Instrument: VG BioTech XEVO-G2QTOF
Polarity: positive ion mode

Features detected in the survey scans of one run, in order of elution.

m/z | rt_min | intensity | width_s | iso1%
158.004 | 0.56 | 4.7e2 | 1 | -
182.961 | 0.57 | 2.2e2 | 4 | -
156.962 | 0.58 | 1.9e2 | 3 | -
171.995 | 0.58 | 1.6e2 | 5 | -
102.011 | 0.58 | 1.2e2 | 3 | -
182.984 | 0.59 | 3.8e2 | 4 | -
145.929 | 0.59 | 2.4e2 | 13 | -
97.962 | 0.60 | 1.3e2 | 2 | -
142.961 | 0.61 | 2.3e2 | 5 | -
99.080 | 0.61 | 1.2e2 | 2 | -
149.931 | 0.61 | 2.5e2 | 1 | -
159.962 | 0.61 | 2.0e2 | 6 | -
153.126 | 0.61 | 1.3e2 | 6 | -
156.967 | 0.62 | 2.5e2 | 3 | -
145.926 | 0.62 | 2.5e2 | 4 | -
146.938 | 0.62 | 1.4e2 | 4 | -
147.931 | 0.62 | 1.3e2 | 7 | -
102.013 | 0.62 | 1.3e2 | 5 | -
130.005 | 0.63 | 2.1e2 | 4 | -
154.966 | 0.63 | 1.4e2 | 5 | -
156.963 | 0.65 | 1.8e2 | 3 | -
135.945 | 0.66 | 5.3e2 | 5 | -
163.939 | 0.66 | 3.1e2 | 8 | -
161.970 | 0.66 | 1.3e2 | 4 | -
107.949 | 0.66 | 3.0e2 | 4 | -
117.935 | 0.66 | 3.0e2 | 4 | -
97.969 | 0.67 | 2.4e2 | 6 | -
145.954 | 0.67 | 1.4e2 | 2 | -
149.931 | 0.67 | 1.4e2 | 2 | -
171.990 | 0.68 | 1.4e2 | 2 | -
66.019 | 0.73 | 4.0e2 | 5 | -
158.012 | 0.73 | 3.8e2 | 5 | -
94.546 | 0.75 | 2.9e2 | 6 | -
106.049 | 0.86 | 2.5e2 | 8 | -
476.165 | 0.88 | 3.8e2 | 9 | -
384.074 | 0.88 | 1.4e2 | 11 | -
133.050 | 0.89 | 3.9e2 | 13 | -
190.107 | 0.89 | 3.5e2 | 6 | -
259.083 | 0.93 | 2.9e2 | 9 | -
262.046 | 0.93 | 2.3e2 | 7 | -
